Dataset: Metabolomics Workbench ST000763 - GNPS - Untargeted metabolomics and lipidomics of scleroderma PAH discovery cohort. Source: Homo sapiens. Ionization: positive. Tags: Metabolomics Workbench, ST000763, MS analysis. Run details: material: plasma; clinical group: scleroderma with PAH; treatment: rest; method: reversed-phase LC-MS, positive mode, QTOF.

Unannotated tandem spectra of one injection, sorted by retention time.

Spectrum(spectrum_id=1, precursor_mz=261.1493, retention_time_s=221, mz=[54.988, 82.997, 96.956, 98.977, 99.980, 99.989, 118.092, 140.004, 141.004, 141.013, 141.032, 159.034, 160.000, 160.038, 177.083, 201.030], h=[11, 4, 13, 100, 41, 7, 10, 19, 9, 8, 8, 15, 26, 41, 18, 9])

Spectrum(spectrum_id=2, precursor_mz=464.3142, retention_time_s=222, mz=[74.098, 88.114, 165.093, 181.023, 423.319, 447.285, 464.308], h=[41, 4, 4, 7, 12, 100, 35])

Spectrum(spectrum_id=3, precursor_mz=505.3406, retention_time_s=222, mz=[59.063, 59.075, 84.084, 88.115, 100.113, 114.088, 115.090, 115.130, 133.061, 134.068, 145.101, 159.122, 187.148, 338.201, 338.230, 392.303, 429.361, 445.007, 445.409, 470.358, 496.891, 505.339], h=[16, 2, 1, 1, 1, 1, 5, 2, 1, 2, 1, 1, 2, 1, 1, 1, 2, 2, 2, 5, 2, 100])

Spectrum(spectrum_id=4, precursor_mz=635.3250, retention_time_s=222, mz=[163.112, 219.174, 223.053, 241.195, 253.014, 271.206, 279.113, 335.175, 353.180, 361.095, 411.085, 417.152, 467.142, 523.198, 579.262, 635.326], h=[3, 5, 1, 1, 1, 3, 2, 2, 1, 3, 1, 1, 7, 16, 22, 100])

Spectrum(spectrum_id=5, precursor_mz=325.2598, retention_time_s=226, mz=[84.083, 88.114, 100.113, 127.087, 139.018, 180.174, 196.143, 208.171, 220.974, 223.109, 224.097, 224.110, 224.137, 224.174, 226.112, 238.156, 242.153, 242.188, 280.097, 283.188, 308.258, 325.264], h=[14, 100, 8, 8, 7, 6, 12, 42, 11, 14, 6, 8, 8, 11, 12, 18, 6, 13, 6, 8, 20, 50])

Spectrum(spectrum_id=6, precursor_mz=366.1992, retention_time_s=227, mz=[84.081, 88.114, 100.114, 139.014, 181.061, 201.045, 223.110, 267.142, 267.177, 279.094, 279.178, 282.180, 324.186, 349.298, 366.200], h=[4, 39, 4, 4, 4, 10, 10, 3, 4, 100, 4, 4, 4, 7, 42])

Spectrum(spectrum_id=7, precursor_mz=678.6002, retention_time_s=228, mz=[83.089, 100.114, 288.153, 391.300, 415.308, 561.481, 561.503, 577.433, 579.497, 579.531, 580.547, 618.149, 618.399, 618.428, 618.453, 643.429, 643.497, 661.432, 661.461, 661.525, 676.440, 678.602], h=[2, 18, 1, 1, 2, 5, 1, 1, 7, 2, 2, 1, 4, 2, 4, 1, 1, 2, 1, 1, 1, 100])

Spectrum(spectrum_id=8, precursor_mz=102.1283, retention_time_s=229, mz=[57.074, 58.069, 60.048, 60.085, 74.099, 102.130], h=[1, 3, 40, 30, 2, 100])

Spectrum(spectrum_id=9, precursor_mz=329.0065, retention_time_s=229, mz=[59.065, 80.975, 81.070, 88.113, 98.985, 100.991, 102.131, 139.008, 174.991, 176.989, 225.098, 239.250, 250.994, 251.004, 252.997, 255.120, 270.148, 311.298, 329.006], h=[5, 6, 4, 10, 95, 3, 4, 5, 37, 27, 15, 3, 14, 18, 56, 3, 4, 12, 100])

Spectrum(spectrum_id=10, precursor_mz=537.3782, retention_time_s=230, mz=[59.063, 81.039, 83.053, 88.111, 100.113, 102.124, 109.099, 111.044, 129.057, 239.229, 281.052, 282.055, 367.280, 385.294, 403.307, 479.216, 519.377, 520.473, 537.377], h=[12, 6, 4, 3, 5, 3, 3, 6, 9, 4, 7, 11, 7, 66, 67, 4, 9, 2, 100])

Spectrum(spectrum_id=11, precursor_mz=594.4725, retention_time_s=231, mz=[95.085, 100.114, 121.103, 151.119, 173.136, 184.071, 261.219, 263.238, 279.230, 297.239, 403.359, 405.367, 405.379, 445.358, 477.398, 487.049, 523.440, 531.467, 541.458, 559.472, 577.253, 577.476], h=[5, 7, 4, 5, 7, 6, 5, 8, 73, 3, 4, 6, 6, 4, 17, 4, 7, 7, 28, 100, 5, 53])

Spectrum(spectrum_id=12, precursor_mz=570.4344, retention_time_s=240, mz=[100.112, 133.066, 133.083, 177.091, 255.232, 281.256, 371.205, 385.211, 428.964, 489.465, 499.434, 499.466, 507.468, 517.455, 535.473, 553.480, 570.435], h=[2, 2, 2, 39, 5, 2, 11, 3, 1, 11, 1, 5, 7, 7, 6, 13, 100])

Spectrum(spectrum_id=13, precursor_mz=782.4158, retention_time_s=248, mz=[88.113, 184.074, 392.163, 593.513, 660.296, 683.490, 722.373, 724.428, 764.509, 765.431, 765.466, 780.033, 782.413], h=[1, 11, 1, 2, 1, 1, 2, 1, 1, 1, 1, 1, 100])

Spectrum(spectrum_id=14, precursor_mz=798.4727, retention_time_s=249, mz=[149.023, 167.033, 261.148, 279.160, 391.283, 408.307, 699.376, 798.480], h=[16, 6, 4, 7, 100, 3, 7, 100])

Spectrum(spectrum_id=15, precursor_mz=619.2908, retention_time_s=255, mz=[117.010, 305.094, 361.150, 417.221, 463.176, 507.170, 519.230, 533.217, 563.216, 563.238, 589.285, 619.292], h=[2, 1, 2, 1, 1, 1, 1, 2, 1, 3, 14, 100])

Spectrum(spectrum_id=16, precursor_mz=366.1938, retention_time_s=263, mz=[88.113, 181.064, 201.045, 223.109, 265.119, 279.094, 282.188, 324.197], h=[35, 8, 13, 5, 3, 100, 5, 3])

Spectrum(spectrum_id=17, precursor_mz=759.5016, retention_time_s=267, mz=[177.127, 184.073, 185.076, 219.174, 655.396, 699.391, 742.476, 759.506], h=[7, 21, 3, 55, 4, 3, 12, 100])

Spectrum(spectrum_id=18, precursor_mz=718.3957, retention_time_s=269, mz=[100.113, 184.074, 185.077, 466.362, 554.196, 583.465, 594.840, 605.315, 615.387, 619.299, 622.420, 655.452, 656.193, 658.177, 658.230, 658.408, 683.476, 700.191, 700.478, 701.381, 701.501, 718.395], h=[7, 7, 2, 2, 1, 2, 1, 2, 2, 7, 2, 2, 1, 2, 5, 3, 2, 2, 1, 1, 1, 100])

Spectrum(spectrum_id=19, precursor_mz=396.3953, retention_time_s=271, mz=[59.063, 88.113, 100.114, 109.106, 270.312, 295.195, 297.220, 297.297, 336.002, 338.340, 351.350, 379.312, 379.352, 396.396], h=[97, 6, 7, 5, 5, 10, 9, 4, 3, 7, 8, 16, 7, 100])

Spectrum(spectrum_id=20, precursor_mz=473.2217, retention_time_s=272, mz=[147.021, 147.117, 165.031, 210.992, 229.003, 305.035, 361.096, 417.158, 473.221], h=[17, 4, 7, 5, 7, 9, 18, 100, 45])

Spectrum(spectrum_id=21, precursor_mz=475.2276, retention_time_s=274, mz=[147.020, 148.025, 279.117, 305.032, 307.043, 335.177, 361.096, 362.100, 363.102, 417.159, 418.160, 419.166, 475.227], h=[7, 4, 3, 3, 3, 8, 6, 5, 7, 16, 32, 100, 68])

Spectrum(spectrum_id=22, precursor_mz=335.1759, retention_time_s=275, mz=[57.076, 131.084, 149.021, 159.084, 173.099, 193.044, 199.111, 205.040, 213.161, 215.146, 223.053, 234.156, 243.175, 256.189, 265.131, 269.199, 271.205, 277.136, 279.117, 281.125, 283.143, 335.178], h=[3, 2, 7, 4, 2, 8, 2, 4, 4, 7, 12, 2, 9, 3, 2, 4, 33, 7, 19, 3, 10, 100])

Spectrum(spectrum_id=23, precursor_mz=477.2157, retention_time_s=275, mz=[213.163, 215.143, 223.052, 243.175, 271.206, 279.115, 305.035, 335.178, 361.097, 417.159, 477.218], h=[4, 13, 18, 5, 23, 33, 19, 62, 45, 100, 7])

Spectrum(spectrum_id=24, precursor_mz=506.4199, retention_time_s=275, mz=[88.077, 88.114, 102.130, 279.112, 321.036, 377.093, 419.311, 433.149, 433.172, 489.218, 506.419], h=[17, 84, 3, 4, 5, 27, 3, 22, 5, 20, 100])

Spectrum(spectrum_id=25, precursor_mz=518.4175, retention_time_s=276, mz=[83.088, 100.114, 102.095, 305.129, 361.112, 361.193, 417.160, 417.253, 419.324, 473.317, 518.418], h=[3, 39, 3, 2, 1, 8, 12, 10, 3, 15, 100])

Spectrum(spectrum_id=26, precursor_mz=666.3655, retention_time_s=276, mz=[509.184, 565.245, 621.309, 666.367], h=[11, 10, 100, 95])

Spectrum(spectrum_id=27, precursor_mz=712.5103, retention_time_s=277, mz=[74.066, 88.077, 88.114, 89.085, 89.116, 90.121, 184.071, 565.265, 609.322, 621.306, 627.417, 643.287, 644.298, 694.352, 694.381, 712.502], h=[2, 6, 25, 2, 10, 5, 2, 7, 5, 40, 3, 3, 13, 15, 12, 100])

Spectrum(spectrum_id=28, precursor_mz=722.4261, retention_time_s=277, mz=[100.114, 101.115, 102.129, 509.183, 565.247, 621.311, 622.312, 623.317, 720.125, 722.424], h=[7, 4, 27, 1, 1, 18, 2, 5, 1, 100])

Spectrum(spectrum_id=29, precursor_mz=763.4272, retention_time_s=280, mz=[143.119, 143.155, 621.309, 643.290, 703.299], h=[25, 100, 3, 3, 21])

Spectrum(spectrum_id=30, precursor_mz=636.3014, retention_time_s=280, mz=[509.171, 565.246, 619.309, 621.259, 621.305], h=[27, 12, 48, 8, 100])

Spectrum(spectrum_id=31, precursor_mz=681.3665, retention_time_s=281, mz=[215.143, 223.052, 271.206, 279.115, 335.177, 453.122, 509.184, 565.246, 621.307, 622.315, 681.370], h=[3, 6, 8, 9, 14, 14, 38, 43, 100, 3, 11])

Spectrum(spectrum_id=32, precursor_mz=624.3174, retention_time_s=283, mz=[223.052, 224.055, 225.058, 272.211, 273.212, 279.115, 280.118, 281.122, 335.177, 336.181, 337.184, 338.186, 435.161, 454.125, 455.130, 456.132, 510.188, 511.190, 512.195, 567.253, 568.256, 624.319], h=[1, 2, 1, 2, 1, 1, 2, 2, 1, 2, 2, 1, 1, 1, 3, 3, 2, 10, 17, 5, 16, 100])

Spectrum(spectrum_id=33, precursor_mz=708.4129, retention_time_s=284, mz=[88.114, 509.185, 565.245, 621.310, 706.150, 708.407], h=[39, 2, 1, 13, 3, 100])

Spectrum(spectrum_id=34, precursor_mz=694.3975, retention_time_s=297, mz=[74.099, 579.533, 677.518, 694.397], h=[8, 100, 5, 86])

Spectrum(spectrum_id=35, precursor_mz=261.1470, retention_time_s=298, mz=[82.997, 88.113, 98.976, 99.977, 133.075, 140.001, 141.006, 141.043, 158.996, 159.033, 159.048, 159.111, 159.999, 160.036, 161.122, 177.077, 178.060, 200.059, 201.030, 201.063, 201.088, 219.088], h=[4, 7, 100, 27, 4, 29, 23, 11, 8, 23, 8, 5, 8, 33, 4, 4, 10, 7, 4, 27, 5, 9])

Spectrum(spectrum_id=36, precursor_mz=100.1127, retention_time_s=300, mz=[53.041, 55.058, 83.088, 100.115], h=[4, 100, 78, 69])

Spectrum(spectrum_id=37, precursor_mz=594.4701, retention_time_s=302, mz=[55.054, 83.093, 100.114, 133.082, 184.070, 397.366, 397.381, 413.257, 419.354, 427.386, 445.374, 463.385, 477.396, 594.471], h=[1, 6, 35, 7, 13, 3, 12, 16, 13, 13, 38, 7, 24, 100])

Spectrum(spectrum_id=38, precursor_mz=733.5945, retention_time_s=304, mz=[184.073, 675.544, 733.596], h=[27, 100, 19])

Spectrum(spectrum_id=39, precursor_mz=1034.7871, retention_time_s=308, mz=[413.246, 413.268, 413.295, 414.257, 643.316, 644.272, 644.290, 644.317, 697.524, 698.536, 930.525, 942.936, 972.760, 972.965, 999.684, 999.727, 1003.906, 1003.968], h=[15, 8, 31, 15, 86, 19, 10, 38, 100, 20, 58, 47, 47, 35, 96, 24, 36, 36])

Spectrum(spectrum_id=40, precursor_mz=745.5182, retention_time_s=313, mz=[184.073, 219.174, 642.423, 687.540, 689.403, 713.486, 745.515], h=[4, 6, 10, 3, 3, 100, 43])

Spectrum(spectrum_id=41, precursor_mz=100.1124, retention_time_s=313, mz=[53.042, 55.058, 83.088, 100.114], h=[4, 100, 75, 64])

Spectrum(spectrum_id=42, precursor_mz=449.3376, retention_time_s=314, mz=[59.063, 100.112, 350.345, 419.239, 449.338], h=[70, 2, 21, 4, 100])

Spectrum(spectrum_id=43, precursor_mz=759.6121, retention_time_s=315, mz=[184.073, 701.558, 759.607], h=[24, 100, 21])

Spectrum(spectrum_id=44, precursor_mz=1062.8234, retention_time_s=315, mz=[184.074, 540.472, 664.466, 701.560, 702.556, 723.540, 724.535, 1062.816], h=[14, 4, 6, 90, 6, 74, 8, 100])

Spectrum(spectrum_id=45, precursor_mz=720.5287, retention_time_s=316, mz=[621.346, 720.530], h=[100, 11])

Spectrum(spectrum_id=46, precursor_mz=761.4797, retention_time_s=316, mz=[184.073, 185.077, 219.174, 540.476, 632.331, 688.387, 702.558, 703.566, 723.544, 731.525, 744.460, 761.488], h=[30, 8, 36, 7, 12, 17, 17, 100, 16, 6, 12, 49])

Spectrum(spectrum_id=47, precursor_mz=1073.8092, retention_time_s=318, mz=[453.329, 643.331, 664.462, 664.481, 721.470, 723.542, 724.549, 1073.817], h=[4, 5, 9, 5, 3, 100, 7, 69])

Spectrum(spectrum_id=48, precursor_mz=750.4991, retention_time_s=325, mz=[184.074, 566.487, 567.491, 690.480, 691.485, 691.569, 692.562, 711.543, 712.539, 719.519, 720.514], h=[7, 9, 57, 11, 100, 3, 15, 6, 5, 8, 4])

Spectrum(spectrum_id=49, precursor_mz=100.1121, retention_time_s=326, mz=[53.042, 55.058, 83.088, 100.115], h=[4, 100, 72, 64])

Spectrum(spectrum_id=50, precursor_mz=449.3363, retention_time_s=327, mz=[59.064, 350.342, 431.389, 449.340], h=[43, 17, 2, 100])

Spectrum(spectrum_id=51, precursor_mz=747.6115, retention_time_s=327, mz=[184.074, 689.559, 747.603], h=[34, 100, 48])

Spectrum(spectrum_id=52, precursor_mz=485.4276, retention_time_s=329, mz=[59.062, 102.131, 161.136, 272.278, 324.319, 390.382, 467.352, 468.445, 485.427], h=[37, 3, 3, 3, 3, 5, 14, 17, 100])

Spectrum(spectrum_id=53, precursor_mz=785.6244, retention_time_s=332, mz=[184.074, 219.173, 220.177, 310.311, 361.272, 602.500, 726.424, 727.570, 752.496, 768.538], h=[31, 6, 4, 10, 6, 5, 4, 100, 6, 9])

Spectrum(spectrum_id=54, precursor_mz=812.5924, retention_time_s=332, mz=[184.073, 626.518, 627.524, 752.520, 754.535], h=[13, 3, 11, 6, 100])

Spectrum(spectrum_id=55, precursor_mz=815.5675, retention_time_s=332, mz=[184.072, 219.175, 233.189, 599.489, 609.274, 626.512, 626.537, 632.470, 698.543, 716.589, 728.555, 728.575, 730.524, 733.562, 742.529, 752.518, 753.521, 756.464, 757.520, 757.547, 798.535, 802.528], h=[57, 100, 42, 25, 21, 41, 13, 34, 12, 11, 23, 39, 13, 22, 13, 15, 23, 21, 25, 58, 45, 12])

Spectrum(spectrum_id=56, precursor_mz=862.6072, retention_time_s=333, mz=[184.074, 804.549, 845.463, 845.541, 862.600], h=[7, 100, 3, 5, 40])

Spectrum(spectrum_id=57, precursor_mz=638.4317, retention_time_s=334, mz=[88.078, 88.114, 335.180, 439.205, 453.122, 495.266, 509.187, 551.333, 565.248, 621.308, 638.431], h=[1, 26, 1, 1, 1, 1, 6, 1, 5, 29, 100])

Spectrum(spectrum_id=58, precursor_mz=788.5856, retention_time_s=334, mz=[184.074, 701.555, 730.538, 788.593], h=[16, 5, 100, 55])

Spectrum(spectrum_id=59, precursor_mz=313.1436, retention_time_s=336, mz=[65.044, 91.056, 100.110, 121.025, 149.023, 170.113, 205.084, 212.138, 239.072, 254.141, 295.230, 296.188, 313.147], h=[3, 73, 9, 7, 100, 4, 36, 6, 7, 9, 6, 4, 43])

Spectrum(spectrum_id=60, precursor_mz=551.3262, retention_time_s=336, mz=[327.079, 383.141, 439.201, 495.266, 551.323], h=[15, 25, 69, 47, 100])

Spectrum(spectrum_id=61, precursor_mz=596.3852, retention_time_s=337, mz=[88.111, 327.077, 383.141, 439.200, 495.263, 551.330, 561.497, 596.384], h=[2, 3, 4, 29, 24, 50, 5, 100])

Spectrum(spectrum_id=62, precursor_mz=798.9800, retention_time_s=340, mz=[184.072, 391.272, 391.299, 392.284, 613.509, 615.505, 739.429, 778.531, 779.517, 779.537, 780.542], h=[100, 15, 68, 30, 37, 22, 8, 46, 8, 17, 84])

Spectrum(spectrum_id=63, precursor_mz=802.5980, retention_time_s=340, mz=[203.143, 219.175, 220.178, 619.471, 729.466, 743.463, 785.530], h=[4, 100, 68, 6, 7, 6, 42])
